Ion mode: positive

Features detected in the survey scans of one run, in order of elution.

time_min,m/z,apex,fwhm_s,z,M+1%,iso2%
17.20,656.604,5.3e1,10,-,-,-
17.20,614.536,5.3e1,8,-,-,-
17.20,577.541,5.0e1,14,-,-,-
17.20,570.592,4.2e1,19,-,-,-
17.20,480.429,2.9e1,4,-,-,-
17.21,704.693,5.3e1,12,-,-,-
17.21,229.144,4.2e1,8,-,-,-
17.21,643.582,3.0e1,6,-,-,-
17.21,112.087,2.3e1,12,-,-,-
17.21,400.310,2.1e1,4,-,-,-
17.21,760.758,2.1e1,9,-,-,-
17.21,368.381,1.9e1,7,-,-,-
17.22,591.562,5.4e1,7,-,-,-
17.22,362.927,4.9e1,5,-,-,-
17.22,859.612,4.1e1,7,-,-,-
17.22,556.569,3.8e1,20,-,-,-
17.22,706.719,3.5e1,4,-,-,-
17.22,401.932,3.1e1,2,-,-,-
17.22,464.386,2.5e1,5,-,-,-
17.22,557.469,1.8e1,4,-,-,-
17.22,642.587,4.7e1,16,-,-,-
17.22,586.536,4.0e1,4,-,-,-
17.22,659.616,3.1e1,4,-,-,-
17.22,669.599,2.3e1,7,-,-,-
17.22,693.610,2.2e1,5,-,-,-
17.22,605.890,2.2e1,5,-,-,-
17.22,523.486,2.1e1,5,-,-,-
17.22,802.801,2.0e1,8,-,-,-
17.23,573.522,2.7e1,5,-,-,-
17.23,555.567,2.4e1,4,-,-,-
17.24,617.572,4.6e1,4,-,-,-
17.24,623.622,4.6e1,6,-,-,-
17.24,599.511,3.1e1,15,-,-,-
17.24,597.491,2.0e1,8,-,-,-
17.24,611.526,2.0e1,4,-,-,-
17.24,666.811,1.6e1,6,-,-,-
17.24,484.491,1.6e1,5,-,-,-
17.24,505.463,1.4e1,4,-,-,-
17.25,658.624,5.1e1,3,-,-,-
17.25,609.612,5.0e1,12,-,-,-
